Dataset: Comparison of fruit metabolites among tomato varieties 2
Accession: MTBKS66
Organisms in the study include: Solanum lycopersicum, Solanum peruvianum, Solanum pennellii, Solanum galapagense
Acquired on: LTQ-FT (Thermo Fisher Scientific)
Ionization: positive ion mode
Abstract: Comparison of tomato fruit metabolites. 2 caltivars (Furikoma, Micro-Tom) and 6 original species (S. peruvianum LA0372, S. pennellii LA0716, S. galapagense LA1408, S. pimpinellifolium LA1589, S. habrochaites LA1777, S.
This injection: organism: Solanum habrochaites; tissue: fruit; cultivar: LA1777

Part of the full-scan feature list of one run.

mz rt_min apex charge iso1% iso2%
230.990 10.09 5.7e4 - - -
402.088 10.09 5.3e4 1 15 -
423.017 10.09 4.7e4 - - -
500.048 10.09 3.5e4 - - -
596.061 10.09 2.8e4 - - -
692.075 10.09 1.9e4 - - -
238.092 10.09 1.7e4 - - -
322.077 10.09 1.1e4 - - -
1102.665 10.09 6.4e3 - - -
769.098 10.12 1.0e4 - - -
788.089 10.12 7.0e3 - - -
1153.168 10.15 6.3e4 1 44 -
769.114 10.15 6.3e4 1 23 -
577.088 10.15 4.4e4 1 22 -
1153.670 10.15 4.3e4 - - -
1249.181 10.15 4.2e4 2 78 -
1345.194 10.15 1.8e4 - - -
253.092 10.15 1.3e4 - - -
163.060 10.15 1.1e4 - - -
596.563 10.15 9.8e3 - - -
700.060 10.18 8.9e3 - - -
423.017 10.22 4.4e4 - - -
402.088 10.22 3.7e4 1 21 -
404.035 10.22 2.6e4 2 33 -
204.087 10.22 2.4e4 - - -
1098.457 10.22 9.1e3 - - -
256.043 10.22 7.8e3 - - -
500.041 10.22 5.8e3 - - -
230.990 10.25 5.3e4 - - -
409.019 10.25 4.6e4 - - -
438.980 10.25 2.3e4 - - -
601.046 10.25 1.9e4 - - -
801.307 10.25 1.7e4 1 40 -
195.088 10.25 1.6e4 - - -
308.021 10.25 1.5e4 - - -
407.043 10.25 1.3e4 - - -
168.065 10.25 1.1e4 - - -
1002.439 10.25 1.1e4 2 83 -
791.084 10.25 7.8e3 - - -
215.016 10.25 7.0e3 - - -
906.427 10.31 2.0e4 2 92 -
609.270 10.34 5.4e4 - - -
268.104 10.34 1.0e4 - - -
378.026 10.34 9.7e3 - - -
163.060 10.34 9.2e3 - - -
378.038 10.37 1.9e4 1 23 -
330.118 10.37 8.5e3 - - -
380.032 10.40 8.2e4 - - -
377.041 10.40 4.3e4 1 15 10
257.113 10.40 7.9e3 - - -
812.417 10.40 6.1e3 - - -
249.206 10.46 4.0e4 - - -
266.232 10.46 1.5e4 - - -
207.159 10.46 1.1e4 - - -
610.294 10.46 9.7e3 - - -
540.611 10.49 2.5e4 - - -
198.185 10.49 1.5e4 - - -
376.027 10.49 6.7e3 - - -
284.099 10.52 1.2e4 - - -
143.118 10.52 1.1e4 - - -
360.150 10.52 8.2e3 - - -
142.097 10.52 5.9e3 - - -
810.397 10.55 2.8e4 - - -
294.264 10.55 2.6e4 - - -
287.221 10.55 6.7e3 - - -
224.186 10.55 6.0e3 - - -
222.097 10.55 5.7e3 - - -
332.134 10.58 3.3e4 - - -
266.232 10.58 1.6e4 - - -
179.118 10.64 3.6e4 - - -
252.217 10.67 1.1e4 - - -
249.206 10.70 3.4e4 - - -
540.946 10.70 1.9e4 - - -
325.112 10.70 1.2e4 - - -
811.374 10.70 4.8e3 - - -
380.032 10.74 7.0e4 - - -
343.186 10.74 2.1e4 - - -
382.029 10.74 1.0e4 - - -
234.061 10.74 9.1e3 - - -
206.102 10.74 8.7e3 - - -
818.911 10.79 1.2e4 - - -
610.210 10.79 9.9e3 - - -
179.118 10.82 4.0e4 1 18 -
198.185 10.82 1.3e4 - - -
171.076 10.82 1.1e4 - - -
612.207 10.82 7.3e3 - - -
1239.776 10.82 5.7e3 - - -
266.232 10.85 1.6e4 - - -
1139.646 10.85 6.7e3 - - -
625.274 10.85 6.3e3 - - -
380.042 10.85 5.4e3 - - -
470.357 10.85 5.0e3 - - -
138.092 10.88 1.8e4 - - -
269.812 10.88 7.3e3 - - -
215.848 10.88 6.7e3 - - -
269.809 10.88 6.6e3 - - -
236.184 10.91 2.4e4 - - -
810.932 10.91 8.8e3 - - -
376.045 10.91 6.7e3 - - -
195.088 10.94 1.5e4 - - -
1238.774 10.94 9.5e3 - - -
386.289 10.97 9.5e3 - - -
344.243 10.97 5.6e3 - - -
1101.654 10.97 4.8e3 - - -
551.351 11.03 9.7e3 2 64 -
309.997 11.03 6.6e3 - - -
142.097 11.03 6.5e3 - - -
378.042 11.03 6.2e3 - - -
249.206 11.06 2.6e4 - - -
182.081 11.06 6.9e3 - - -
198.185 11.09 1.3e4 - - -
266.234 11.11 9.3e3 - - -
307.083 11.14 4.7e4 2 23 -
173.128 11.14 1.7e4 - - -
613.158 11.14 1.1e4 - - -
269.813 11.14 8.2e3 - - -
138.091 11.17 2.0e4 - - -
818.410 11.17 1.7e4 - - -
309.997 11.17 8.8e3 - - -
539.627 11.17 8.0e3 - - -
1119.722 11.17 7.9e3 - - -
223.108 11.17 5.5e3 - - -
607.263 11.17 5.1e3 - - -
252.217 11.20 8.6e3 - - -
811.374 11.20 5.1e3 - - -
539.610 11.26 8.3e3 - - -
269.809 11.29 1.0e4 - - -
179.118 11.32 5.6e4 - - -
173.128 11.32 4.0e4 - - -
474.217 11.32 6.7e3 - - -
138.091 11.35 1.9e4 - - -
269.812 11.35 9.3e3 - - -
376.041 11.38 1.8e4 - - -
359.749 11.38 8.0e3 - - -
378.025 11.38 7.2e3 - - -
391.284 11.41 1.2e4 - - -
539.620 11.41 1.0e4 - - -
309.997 11.41 9.7e3 - - -
541.280 11.44 1.1e4 - - -
338.253 11.44 6.6e3 - - -
163.060 11.44 5.5e3 - - -
753.063 11.47 6.8e3 - - -
811.435 11.47 5.2e3 - - -
607.263 11.47 5.2e3 - - -
469.353 11.50 1.8e4 - - -
224.186 11.50 6.1e3 - - -
551.350 11.53 9.0e3 - - -
179.118 11.59 3.1e4 - - -
1118.717 11.59 1.1e4 1 87 -
284.099 11.62 2.5e4 - - -
381.035 11.66 1.2e4 - - -
359.748 11.66 9.4e3 - - -
378.042 11.66 5.6e3 - - -
188.055 11.69 2.8e4 - - -
198.185 11.69 1.3e4 - - -
325.139 11.69 1.2e4 - - -
286.092 11.69 6.7e3 - - -
143.118 11.69 6.6e3 - - -
286.103 11.72 8.2e4 - - -
249.206 11.72 2.9e4 - - -
252.217 11.72 1.1e4 - - -
142.097 11.72 7.4e3 - - -
173.128 11.75 6.4e4 - - -
313.175 11.78 1.3e4 - - -
132.102 11.82 2.9e4 - - -
810.431 11.82 1.1e4 - - -
516.227 11.85 5.5e4 - - -
319.149 11.85 4.5e4 - - -
474.217 11.85 1.8e4 - - -
380.300 11.88 4.7e4 - - -
338.253 11.88 2.7e4 - - -
173.126 11.88 1.8e4 - - -
132.102 11.88 7.8e3 - - -
348.070 11.91 4.8e4 - - -
610.209 11.91 1.2e4 - - -
612.206 11.91 1.2e4 - - -
810.873 11.96 1.2e4 - - -
811.916 11.99 2.4e4 - - -
179.118 11.99 1.4e4 - - -
223.108 12.02 4.8e4 - - -
284.099 12.02 4.1e4 - - -
376.032 12.02 1.3e4 - - -
142.097 12.02 1.2e4 - - -
188.055 12.05 7.0e4 - - -
369.129 12.05 4.5e4 - - -
469.353 12.05 1.7e4 - - -
380.031 12.08 7.9e4 - - -
188.055 12.10 5.0e4 - - -
249.206 12.10 3.6e4 - - -
266.232 12.10 2.1e4 - - -
382.029 12.10 8.8e3 - - -
179.117 12.16 8.3e4 - - -
132.101 12.19 3.5e4 - - -
204.087 12.19 1.4e4 - - -
810.372 12.21 1.6e4 - - -
173.126 12.24 2.8e4 - - -
376.028 12.24 1.5e4 - - -
378.026 12.24 1.3e4 - - -
386.289 12.27 3.1e4 - - -
609.258 12.27 1.6e4 - - -
284.097 12.32 5.0e4 - - -
249.206 12.39 3.2e4 - - -
324.207 12.41 1.2e4 - - -
207.159 12.41 1.0e4 - - -
266.232 12.50 1.9e4 - - -
469.353 12.50 1.9e4 - - -
812.418 12.50 8.3e3 - - -
380.041 12.50 5.1e3 - - -
380.032 12.53 8.4e4 - - -
249.206 12.53 2.8e4 - - -
810.446 12.56 6.3e3 - - -
286.087 12.56 5.1e3 - - -
383.144 12.59 2.0e4 - - -
224.186 12.59 9.6e3 - - -
475.156 12.59 9.5e3 - - -
327.119 12.61 4.6e4 - - -
590.230 12.61 2.1e4 - - -
538.127 12.64 6.4e3 - - -
469.354 12.67 2.0e4 - - -
198.185 12.67 1.6e4 - - -
268.061 12.67 8.5e3 - - -
810.900 12.70 2.6e4 - - -
308.001 12.70 1.2e4 - - -
277.092 12.74 8.1e4 - - -
540.600 12.74 5.2e3 - - -
195.088 12.77 1.3e4 - - -
168.065 12.77 5.5e3 - - -
397.157 12.80 6.3e3 - - -
249.206 12.83 3.3e4 - - -
637.224 12.83 1.8e4 - - -
221.092 12.86 1.3e4 - - -
251.112 12.86 9.2e3 - - -
1495.793 12.86 8.5e3 - - -
538.127 12.90 2.6e4 - - -
143.118 12.90 9.5e3 - - -
551.853 12.90 7.6e3 - - -
1123.675 12.90 6.6e3 - - -
142.097 12.93 2.6e4 - - -
378.040 12.93 2.2e4 - - -
885.364 12.93 1.5e4 - - -
810.376 12.93 1.2e4 - - -
834.406 12.93 6.5e3 - - -
287.222 12.93 5.8e3 - - -
294.118 12.96 3.7e4 - - -
279.107 12.96 1.8e4 - - -
381.035 12.96 1.4e4 - - -
322.150 12.96 1.4e4 - - -
541.281 12.96 1.3e4 - - -
562.176 12.96 1.2e4 - - -
266.232 12.99 2.2e4 - - -
286.092 13.03 4.5e4 - - -
226.071 13.03 6.6e3 - - -
811.918 13.06 2.7e4 - - -
372.097 13.06 2.0e4 - - -
325.113 13.06 1.1e4 - - -
413.192 13.09 4.2e4 - - -
379.039 13.09 3.9e4 - - -
609.240 13.09 5.1e3 - - -
285.083 13.12 2.8e4 - - -
195.088 13.12 1.4e4 - - -
539.614 13.16 8.9e3 - - -
609.270 13.19 7.2e4 - - -
380.028 13.19 1.2e4 - - -
819.415 13.19 9.1e3 - - -
540.612 13.22 3.7e4 - - -
247.108 13.22 2.4e4 - - -
810.934 13.22 9.6e3 - - -
336.311 13.25 1.0e4 - - -
1495.794 13.28 9.6e3 - - -
143.118 13.31 1.1e4 - - -
540.603 13.31 6.7e3 - - -
612.287 13.31 6.4e3 - - -
377.046 13.31 5.0e3 - - -
327.118 13.34 3.0e4 - - -
295.267 13.34 5.6e3 - - -
281.113 13.37 2.2e4 - - -
541.281 13.37 1.2e4 - - -
286.089 13.40 1.4e4 - - -
267.144 13.43 8.8e3 - - -
470.357 13.43 6.1e3 - - -
413.192 13.50 2.2e4 - - -
375.111 13.50 2.1e4 - - -
207.159 13.50 1.3e4 - - -
236.114 13.50 4.8e3 - - -
306.181 13.53 5.1e4 - - -
236.184 13.53 3.6e4 - - -
551.351 13.53 1.0e4 - - -
1101.661 13.53 7.9e3 - - -
298.115 13.56 1.3e4 - - -
204.087 13.56 9.0e3 - - -
379.038 13.59 4.5e4 - - -
207.050 13.59 1.4e4 - - -
810.934 13.59 9.7e3 - - -
344.134 13.62 3.4e4 - - -
427.207 13.62 2.5e4 - - -
580.150 13.62 2.5e4 - - -
568.138 13.62 2.3e4 - - -
631.187 13.62 1.4e4 - - -
1495.784 13.62 1.2e4 - - -
224.076 13.62 1.2e4 - - -
1103.700 13.62 9.7e3 - - -
374.115 13.62 6.3e3 - - -
294.264 13.65 2.7e4 - - -
143.118 13.65 1.0e4 - - -
236.184 13.74 3.3e4 - - -
142.098 13.74 2.4e4 - - -
380.149 13.74 2.2e4 - - -
810.874 13.74 9.1e3 - - -
278.223 13.77 3.4e4 - - -
452.100 13.77 2.1e4 - - -
355.102 13.77 1.7e4 - - -
214.144 13.80 1.3e4 - - -
391.284 13.80 1.0e4 - - -
359.745 13.80 7.7e3 - - -
432.150 13.83 4.5e4 - - -
190.107 13.83 1.6e4 - - -
810.373 13.83 1.0e4 - - -
249.206 13.86 3.3e4 - - -
818.412 13.86 1.6e4 - - -
1123.674 13.86 8.6e3 - - -
142.097 13.90 2.6e4 - - -
379.039 13.93 5.0e4 - - -
551.351 13.93 9.5e3 - - -
425.155 13.96 4.5e4 - - -
214.144 13.96 4.2e4 - - -
266.233 13.96 2.5e4 1 18 -
488.239 13.96 1.6e4 - - -
810.432 13.96 1.3e4 - - -
324.207 13.96 1.2e4 - - -
207.159 13.99 1.1e4 - - -
539.622 13.99 1.1e4 - - -
541.281 14.02 1.5e4 - - -
819.415 14.02 5.7e3 - - -
143.118 14.05 1.1e4 - - -
485.129 14.05 8.0e3 - - -
379.186 14.08 3.8e4 - - -
294.264 14.08 1.9e4 - - -
198.185 14.08 1.4e4 - - -
346.150 14.08 1.0e4 - - -
236.184 14.11 3.6e4 - - -
166.086 14.14 6.3e4 - - -
810.397 14.14 3.4e4 - - -
195.088 14.14 1.6e4 - - -
324.207 14.14 9.8e3 - - -
382.170 14.17 8.1e4 - - -
199.029 14.17 6.4e3 - - -
464.122 14.20 3.0e4 - - -
529.118 14.20 9.2e3 - - -
378.043 14.20 8.1e3 - - -
414.285 14.23 1.8e4 - - -
810.374 14.23 1.1e4 - - -
1140.654 14.23 1.1e4 - - -
723.191 14.23 5.7e3 - - -
469.144 14.26 3.1e4 - - -
302.113 14.29 6.8e4 2 42 -
381.035 14.29 1.6e4 - - -
207.159 14.29 1.3e4 - - -
235.183 14.29 7.5e3 - - -
236.114 14.29 5.8e3 - - -
603.218 14.32 4.3e4 - - -
322.626 14.32 3.7e4 - - -
142.097 14.32 3.0e4 - - -
723.162 14.35 1.5e4 - - -
758.214 14.35 1.5e4 - - -
818.913 14.35 1.3e4 - - -
705.166 14.39 3.6e4 1 35 -
378.039 14.39 2.4e4 - - -
324.207 14.39 1.1e4 - - -
379.038 14.42 4.8e4 - - -
357.213 14.42 2.5e4 - - -
490.134 14.42 2.2e4 - - -
204.087 14.42 1.1e4 - - -
609.310 14.42 5.4e3 - - -
207.159 14.45 1.4e4 - - -
551.352 14.45 1.1e4 - - -
490.148 14.45 7.0e3 - - -
610.303 14.45 6.7e3 - - -
412.199 14.48 2.1e4 - - -
787.230 14.48 1.6e4 - - -
377.041 14.52 5.1e4 - - -
142.097 14.52 3.5e4 - - -
269.813 14.52 8.8e3 - - -
294.264 14.55 2.3e4 - - -
691.172 14.55 1.5e4 - - -
198.185 14.55 1.5e4 - - -
486.224 14.58 1.1e4 - - -
249.206 14.62 3.3e4 - - -
335.134 14.62 1.2e4 - - -
810.877 14.65 1.1e4 - - -
609.240 14.65 5.6e3 - - -
648.171 14.69 6.5e4 1 25 -
524.197 14.69 1.5e4 - - -
648.159 14.69 1.3e4 - - -
469.347 14.69 5.1e3 - - -
251.139 14.72 6.2e4 - - -
235.117 14.72 1.6e4 - - -
379.043 14.72 4.9e3 - - -
507.171 14.75 2.1e4 - - -
1139.653 14.75 8.9e3 1 102 -
481.204 14.78 3.9e4 - - -
